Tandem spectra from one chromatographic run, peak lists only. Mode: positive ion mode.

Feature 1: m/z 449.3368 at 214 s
mz,intensity
59.063,100
116.973,9
195.033,8
196.041,6
238.955,5
255.001,8
282.943,4
284.939,14
391.343,6

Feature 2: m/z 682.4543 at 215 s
mz,intensity
59.064,13
622.128,4
622.331,21
637.343,4
665.456,54
665.497,22
682.455,100

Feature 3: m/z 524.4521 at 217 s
mz,intensity
89.058,4
104.109,8
177.116,8
184.073,30
283.178,6
471.411,10
489.424,8
506.365,19
507.424,55
524.454,100

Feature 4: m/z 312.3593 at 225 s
mz,intensity
57.072,2
116.969,2
118.087,42
133.102,2
161.098,3
183.104,2
195.042,5
221.116,8
256.261,16
256.276,3
277.130,2
277.178,2
277.217,5
295.192,15
295.223,6
312.361,100

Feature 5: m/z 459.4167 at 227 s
mz,intensity
59.064,100
217.015,20
256.960,33
267.183,33
276.925,23
301.139,24
301.163,18
314.968,24
338.959,31
338.974,33
371.180,74
371.202,57
403.246,19
424.276,21
426.337,21
441.380,36
442.300,64
442.334,29

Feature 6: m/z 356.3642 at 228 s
mz,intensity
59.063,100
103.079,4
161.096,31
177.094,33
249.187,17
253.135,17
321.244,15
339.160,10
339.328,43

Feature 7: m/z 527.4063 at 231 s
mz,intensity
59.063,8
89.058,18
89.065,10
133.087,55
195.035,17
239.207,14
319.068,17
327.200,53
327.212,15
328.181,11
328.207,58
398.988,25
436.207,26
467.175,27
482.353,14
510.410,40
518.879,43
527.402,100

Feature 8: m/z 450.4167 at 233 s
mz,intensity
59.062,9
89.061,9
133.083,6
151.093,12
347.317,100
415.354,5
415.375,6
433.205,5
433.384,33
450.414,28

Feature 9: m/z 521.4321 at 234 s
mz,intensity
59.062,100
100.111,13
116.967,40
184.077,18
185.076,18
195.034,77
374.378,8
503.378,39

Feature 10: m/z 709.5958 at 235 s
mz,intensity
117.091,7
175.130,8
233.173,9
425.312,100
649.357,4
692.555,21
692.590,10
709.586,40

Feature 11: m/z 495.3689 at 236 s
mz,intensity
59.062,16
217.015,17
301.144,11
323.348,15
341.363,18
374.928,25
374.989,13
379.363,13
413.271,44
421.365,10
431.317,8
435.311,14
445.359,8
449.354,16
460.364,16
477.368,34
477.393,15
495.367,100

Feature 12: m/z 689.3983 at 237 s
mz,intensity
116.969,10
184.074,4
195.036,100
653.251,4
654.384,4
654.403,9
687.195,5
689.397,71

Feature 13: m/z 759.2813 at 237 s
mz,intensity
59.063,15
184.070,29
185.081,3
195.028,3
221.093,3
328.996,4
341.022,5
355.087,3
371.053,54
371.079,4
430.078,6
503.125,5
504.106,5
565.080,19
742.510,3
742.545,3
757.169,6
759.272,100

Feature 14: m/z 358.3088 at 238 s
mz,intensity
152.061,5
196.922,7
228.101,5
256.962,30
265.081,11
274.976,5
341.094,100
358.312,56

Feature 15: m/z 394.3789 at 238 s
mz,intensity
59.062,100
133.087,5
148.892,7
149.026,8
195.121,11
232.983,18
293.002,18
293.021,6
311.015,9
353.059,7
377.268,11
377.328,11
394.375,60

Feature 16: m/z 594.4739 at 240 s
mz,intensity
100.112,13
149.139,7
195.032,10
263.234,8
279.233,100
305.243,5
405.361,14
435.351,6
457.044,5
477.401,17
513.464,16
513.495,8
523.446,33
541.457,49
559.466,83
559.486,41
577.482,67
594.476,72

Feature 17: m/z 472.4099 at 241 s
mz,intensity
59.064,44
188.970,18
195.042,9
332.029,24
332.212,24
373.379,6
390.325,20
391.394,40
409.370,20
409.400,36
409.413,20
413.246,7
413.266,37
413.282,88
437.394,35
454.128,29
454.346,7
455.252,100

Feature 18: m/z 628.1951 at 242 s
mz,intensity
207.034,7
223.064,25
266.999,20
281.052,20
297.082,8
341.020,21
355.070,100
371.100,95
429.090,15
445.118,28
593.153,8
628.193,55

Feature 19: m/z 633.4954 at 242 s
mz,intensity
116.967,11
184.072,27
195.035,100
357.067,5
358.067,4
616.169,4
633.492,56

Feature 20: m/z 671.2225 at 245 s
mz,intensity
59.063,17
184.070,12
195.030,5
232.987,4
462.892,4
477.289,8
484.823,3
504.913,3
548.965,4
610.850,4
611.187,2
611.265,3
618.531,3
635.378,5
653.373,3
654.295,8
654.456,3
671.219,100

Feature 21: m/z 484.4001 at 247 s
mz,intensity
59.060,10
218.080,15
259.991,34
285.171,9
301.946,9
364.268,38
379.366,41
422.244,43
424.178,43
424.270,40
424.294,43
443.344,33
449.427,100
467.227,34
467.282,11
467.355,34
467.392,11
482.812,12

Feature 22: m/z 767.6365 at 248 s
mz,intensity
117.092,5
175.132,8
233.176,6
291.216,6
483.353,100
750.610,36
767.635,56

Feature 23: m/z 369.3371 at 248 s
mz,intensity
59.062,4
324.326,100
369.336,5

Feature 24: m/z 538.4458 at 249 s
mz,intensity
59.063,43
60.058,26
100.110,79
100.118,34
223.055,17
238.994,35
281.051,72
497.266,100

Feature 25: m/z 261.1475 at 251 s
mz,intensity
98.975,100
99.980,24
116.988,8
140.002,22
141.006,18
141.024,4
141.044,7
158.997,26
159.034,18
160.000,25
160.037,15
201.026,11
201.043,18
201.062,14

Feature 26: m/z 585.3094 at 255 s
mz,intensity
116.968,11
195.036,100
372.236,5
585.308,20

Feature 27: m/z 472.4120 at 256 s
mz,intensity
59.062,100
100.114,10
181.020,14
195.043,11
352.267,24
412.038,67
413.279,78
437.384,27
455.231,5

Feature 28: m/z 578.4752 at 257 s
mz,intensity
100.113,6
263.232,5
279.198,4
280.239,5
293.208,5
293.246,6
307.271,5
419.337,4
419.357,15
449.369,5
461.367,8
479.371,63
479.411,5
525.465,5
543.375,5
543.471,23
561.486,100
578.484,87

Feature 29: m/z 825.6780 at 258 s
mz,intensity
117.091,4
175.133,8
233.175,6
291.218,4
541.392,100
808.649,30
825.677,57

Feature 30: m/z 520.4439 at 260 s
mz,intensity
59.064,13
133.087,12
177.053,12
184.074,75
194.084,13
195.037,31
221.146,11
236.113,23
321.023,11
326.258,22
377.108,15
433.182,16
502.314,17
502.347,69
502.374,37
502.429,30
503.302,100
520.448,97

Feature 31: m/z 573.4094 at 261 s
mz,intensity
59.063,19
116.969,2
183.141,1
195.036,12
217.025,1
237.082,2
237.095,2
425.356,1
453.187,3
513.236,1
573.411,100

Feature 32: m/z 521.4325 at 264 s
mz,intensity
59.062,16
116.973,6
184.073,3
185.078,1
195.036,22
220.178,1
252.937,1
321.987,2
327.138,2
356.964,3
400.979,4
401.200,1
419.347,4
460.989,1
461.175,2
463.396,4
503.374,6
521.428,100

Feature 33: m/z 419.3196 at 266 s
mz,intensity
57.073,12
71.087,33
85.101,29
127.143,15
149.021,100
153.054,13
251.050,8
293.180,21
298.948,21
299.013,16
314.983,41
314.994,9
317.017,10
358.924,8
384.295,8
384.313,16
402.233,24
419.319,66

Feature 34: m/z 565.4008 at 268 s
mz,intensity
195.035,28
310.999,5
329.006,12
371.056,100
565.403,23

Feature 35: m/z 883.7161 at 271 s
mz,intensity
175.134,8
233.175,6
291.217,5
599.436,100
866.692,32
883.720,78

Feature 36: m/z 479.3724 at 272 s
mz,intensity
153.056,8
155.072,8
195.034,10
207.029,7
223.060,10
224.063,7
266.995,9
281.051,15
282.051,20
298.083,10
314.988,24
356.070,23
371.101,9
372.103,39
419.350,40
443.350,7
461.370,11
479.372,100

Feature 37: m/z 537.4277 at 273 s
mz,intensity
59.065,75
147.061,12
148.069,12
195.037,100
239.005,62
281.060,34
282.041,12
282.052,58
282.067,27
326.962,16
341.019,22
342.018,22
372.940,23
416.027,30
417.161,30
484.431,13
504.116,16
520.138,30

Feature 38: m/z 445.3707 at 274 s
mz,intensity
95.092,4
139.080,4
165.096,7
167.070,26
195.031,8
201.131,2
217.149,3
231.131,3
245.154,3
296.981,5
297.000,6
307.293,8
340.979,4
427.359,44
427.397,4
428.365,22
429.100,4
445.368,100

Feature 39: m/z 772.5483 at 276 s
mz,intensity
184.073,11
321.327,1
337.224,1
338.344,2
365.274,1
379.276,1
435.345,19
668.280,1
770.012,1
772.541,100

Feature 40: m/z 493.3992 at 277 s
mz,intensity
59.064,56
195.033,5
217.012,3
239.001,16
299.106,2
363.181,6
364.167,5
420.253,3
433.028,26
433.149,4
476.302,8
476.314,3
493.400,100

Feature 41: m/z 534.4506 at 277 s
mz,intensity
100.112,29
116.968,18
117.969,7
134.981,7
195.037,100
196.041,65
197.041,28
291.190,5
295.185,6
305.201,6
361.334,7
397.046,6
435.345,71
439.117,7
474.241,9
474.261,10
517.239,5
534.450,44

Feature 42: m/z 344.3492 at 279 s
mz,intensity
215.027,5
233.040,5
251.048,5
327.009,5
327.079,100
327.205,12
344.349,87

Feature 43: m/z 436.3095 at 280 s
mz,intensity
71.086,5
148.123,5
149.022,16
231.004,4
275.159,7
280.122,4
309.200,4
315.985,4
363.089,4
366.270,8
374.278,12
376.288,66
394.298,11
418.165,9
419.168,84
419.321,39
419.379,4
436.313,100

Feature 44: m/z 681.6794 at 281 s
mz,intensity
344.351,28
439.211,4
495.258,5
495.290,7
496.277,37
552.327,24
607.399,8
608.389,21
608.411,23
619.418,7
621.399,7
621.429,4
664.421,5
664.459,100

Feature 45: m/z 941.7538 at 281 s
mz,intensity
175.135,6
233.175,7
291.222,6
657.480,100
924.713,10
924.749,20
941.763,88

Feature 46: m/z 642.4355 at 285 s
mz,intensity
105.072,11
239.241,13
385.302,68
453.129,11
456.140,15
487.341,13
505.354,88
509.190,9
512.182,10
512.201,13
513.203,11
569.255,14
621.337,14
624.316,11
625.324,100
625.343,18
625.386,20
625.407,39

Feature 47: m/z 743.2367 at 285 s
mz,intensity
59.062,13
123.093,6
417.158,2
427.032,1
430.375,1
646.127,1
661.297,6
683.496,10
698.954,3
743.235,100

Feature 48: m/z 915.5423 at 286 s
mz,intensity
195.037,16
219.172,6
237.083,100
275.091,5
295.137,58
579.248,4
579.269,4
622.304,5
679.366,18
797.433,71
811.214,5
816.339,11
853.384,5
855.287,12
857.495,66
915.539,41

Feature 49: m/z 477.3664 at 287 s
mz,intensity
215.144,10
223.050,18
243.176,6
271.208,12
279.116,21
305.035,16
335.178,57
361.098,42
417.158,100

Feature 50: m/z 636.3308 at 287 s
mz,intensity
219.170,6
219.185,6
223.052,49
241.222,9
271.201,7
279.125,25
297.143,5
335.182,8
397.065,30
433.142,24
433.163,6
453.120,57
453.141,8
509.178,72
509.208,26
565.237,7
621.289,23
621.312,100

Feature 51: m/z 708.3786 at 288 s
mz,intensity
88.077,10
335.173,1
433.154,1
509.182,2
565.239,2
621.308,14
706.093,1
708.376,100

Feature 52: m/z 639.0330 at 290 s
mz,intensity
223.052,8
271.206,6
272.209,5
279.115,9
280.118,6
335.178,10
336.181,9
453.122,12
454.126,12
509.185,30
510.188,34
565.248,16
566.250,38
621.310,31
622.311,100
623.947,4

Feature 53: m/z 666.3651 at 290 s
mz,intensity
509.185,10
565.243,8
621.308,88
666.368,100

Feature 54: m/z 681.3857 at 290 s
mz,intensity
59.063,4
279.114,4
335.177,6
453.124,7
509.185,28
565.247,24
621.310,100
622.316,5

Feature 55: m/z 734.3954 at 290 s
mz,intensity
114.098,9
184.076,8
565.245,10
621.311,100
734.385,58

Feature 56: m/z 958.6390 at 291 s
mz,intensity
338.340,16
509.193,11
565.250,12
621.311,100
958.643,49

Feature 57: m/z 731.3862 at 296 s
mz,intensity
111.092,73
184.071,9
339.342,4
643.289,7
675.113,4
714.496,5
714.532,10
731.393,100

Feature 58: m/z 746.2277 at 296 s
mz,intensity
59.065,17
125.103,3
125.110,7
126.103,5
126.120,1
184.070,28
281.061,2
394.950,4
430.088,9
518.326,18
556.515,11
607.061,6
684.007,6
729.459,6
746.233,100

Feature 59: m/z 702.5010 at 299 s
mz,intensity
184.073,28
223.063,2
266.997,3
281.052,4
341.017,5
355.070,10
371.103,9
429.089,7
445.121,6
643.292,2
644.291,2
667.171,1
702.507,100

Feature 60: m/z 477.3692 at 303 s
mz,intensity
59.063,100
239.148,12
271.204,8
335.183,9
361.103,21
372.968,8
417.152,20
460.284,12

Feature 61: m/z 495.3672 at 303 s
mz,intensity
125.059,9
153.056,19
157.046,5
419.350,100
495.371,48

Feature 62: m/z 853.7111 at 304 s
mz,intensity
117.092,4
175.132,8
233.174,6
291.214,5
541.394,100
836.682,31
853.708,69

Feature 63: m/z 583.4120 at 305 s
mz,intensity
71.051,4
116.969,9
195.036,100
258.107,15
308.297,18
329.006,4
371.055,74
389.065,33
565.085,17
583.409,52

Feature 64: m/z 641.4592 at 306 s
mz,intensity
195.038,12
279.115,4
337.209,5
371.051,19
389.067,7
429.395,10
446.400,7
447.409,20
511.200,17
512.193,18
565.073,9
567.246,6
567.266,5
568.263,11
582.413,10
623.343,4
624.321,100
624.503,5

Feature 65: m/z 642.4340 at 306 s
mz,intensity
105.072,9
195.035,6
448.392,8
478.276,5
507.403,5
513.199,5
569.258,4
601.459,4
625.311,13
625.339,6
625.407,100

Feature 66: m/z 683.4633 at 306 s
mz,intensity
59.061,5
59.065,2
195.030,3
336.196,2
431.341,1
447.418,2
489.089,1
489.349,3
494.397,1
567.259,1
622.312,11
623.295,5
623.322,3
623.413,2
623.457,2
665.733,2
666.480,3
683.463,100

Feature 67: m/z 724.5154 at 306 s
mz,intensity
100.111,5
184.074,8
255.200,2
335.179,3
361.277,1
428.400,3
469.289,2
541.422,2
621.271,2
665.412,13
683.219,19
707.364,2
707.461,4
707.484,1
707.514,4
724.514,100

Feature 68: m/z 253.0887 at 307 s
mz,intensity
59.063,41
116.968,75
134.978,5
195.036,100
253.089,14

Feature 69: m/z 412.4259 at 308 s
mz,intensity
59.063,100
100.112,25
148.888,12
149.033,15
217.010,17
217.023,13
217.036,10
218.019,75
232.983,52
250.987,9
250.999,4
293.001,63
293.018,29
311.007,7
311.023,21
352.044,5
352.074,5
412.425,60

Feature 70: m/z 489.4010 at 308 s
mz,intensity
59.062,14
59.077,5
116.970,11
195.040,100
237.078,60
295.130,16
406.791,4
428.382,13
428.404,13
431.108,15
431.339,18
432.048,9

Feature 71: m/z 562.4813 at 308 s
mz,intensity
83.084,5
100.113,50
195.043,4
562.487,100

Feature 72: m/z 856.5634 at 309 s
mz,intensity
184.074,5
244.954,2
304.025,5
639.454,2
670.444,2
693.385,3
693.421,3
697.532,6
698.519,3
737.408,4
774.501,4
795.508,2
796.498,44
798.536,3
798.571,16
856.565,100

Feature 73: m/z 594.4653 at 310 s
mz,intensity
100.113,100
195.038,24
577.477,69

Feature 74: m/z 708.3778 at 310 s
mz,intensity
88.076,18
184.077,23
184.091,10
474.487,12
514.453,100
514.478,8
621.325,7
638.436,34
697.514,11

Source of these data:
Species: Homo sapiens
Study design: Plasma from patients with treatment-resistant depression undergoing electroconvulsive therapy was profiled by untargeted LC-MS. Samples were taken before the first ECT treatment and about 3 weeks later, before the tenth treatment, to look for biomarkers of treatment response.
This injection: method: QTOF positive mode; clinical group: treatment-resistant depression; treatment: electroconvulsive therapy; material: blood plasma; time: baseline before first ECT
Study: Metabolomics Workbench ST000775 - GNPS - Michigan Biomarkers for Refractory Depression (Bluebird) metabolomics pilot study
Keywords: Metabolomics Workbench, ST000775, MS analysis
